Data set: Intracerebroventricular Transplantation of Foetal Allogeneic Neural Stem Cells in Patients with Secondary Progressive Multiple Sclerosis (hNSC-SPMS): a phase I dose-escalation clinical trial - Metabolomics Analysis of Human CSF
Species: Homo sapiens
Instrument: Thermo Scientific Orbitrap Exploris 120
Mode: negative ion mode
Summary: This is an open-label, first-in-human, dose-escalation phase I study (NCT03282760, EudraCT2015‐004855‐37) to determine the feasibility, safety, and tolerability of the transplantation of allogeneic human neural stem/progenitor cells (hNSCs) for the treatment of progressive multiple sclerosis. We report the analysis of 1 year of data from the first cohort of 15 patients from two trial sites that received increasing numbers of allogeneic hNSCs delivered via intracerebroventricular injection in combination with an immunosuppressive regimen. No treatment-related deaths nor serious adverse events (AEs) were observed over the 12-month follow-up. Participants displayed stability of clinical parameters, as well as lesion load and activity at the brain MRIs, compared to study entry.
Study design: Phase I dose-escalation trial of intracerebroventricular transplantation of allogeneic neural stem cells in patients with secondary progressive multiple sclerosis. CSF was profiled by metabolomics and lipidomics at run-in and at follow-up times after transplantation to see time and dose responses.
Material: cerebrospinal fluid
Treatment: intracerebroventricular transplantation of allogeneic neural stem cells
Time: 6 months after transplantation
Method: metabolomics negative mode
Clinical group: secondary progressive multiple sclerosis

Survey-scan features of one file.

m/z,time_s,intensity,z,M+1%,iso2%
669.1393,208,8.1e4,-,-,-
476.1317,208,6.8e4,-,-,-
575.1062,208,7.8e4,-,-,-
795.1469,209,8.0e5,1,71,91
822.1662,209,2.7e5,1,52,56
595.1017,209,2.2e5,1,59,31
877.1062,209,6.5e4,-,-,-
366.2686,209,5.0e5,-,-,-
371.0658,209,2.9e5,1,24,16
160.9373,209,9.4e4,-,-,-
535.4028,209,7.7e4,-,-,-
227.2017,209,7.5e4,-,-,-
819.1922,209,7.1e4,-,-,-
820.1899,209,7.0e4,1,78,-
147.0187,209,6.8e4,-,-,-
367.2618,209,9.6e5,1,19,5
376.2974,209,1.4e5,-,-,-
366.2498,209,9.9e4,-,-,-
647.1098,209,8.3e4,1,56,-
351.2028,209,7.2e4,-,-,-
667.1414,209,2.1e5,1,50,-
83.0251,209,1.3e5,-,-,-
919.0582,209,6.5e4,-,-,-
793.1679,210,1.6e5,1,69,59
423.0741,210,1.3e5,-,-,-
295.2643,210,9.1e4,-,-,-
481.0980,210,7.6e4,-,-,-
113.9890,210,6.0e4,-,-,-
497.0928,210,1.1e6,1,33,55
126.9647,210,7.1e5,-,-,-
341.1740,210,5.8e5,-,-,-
136.8919,210,4.8e5,-,-,-
299.0265,210,2.6e5,-,-,-
745.1178,210,9.3e4,1,51,50
781.0943,210,8.8e4,1,76,77
671.1186,210,8.0e4,-,-,-
146.9660,210,6.4e4,-,-,-
501.0863,210,1.1e5,-,-,-
300.0258,210,7.9e4,-,-,-
956.1513,211,2.6e5,1,84,73
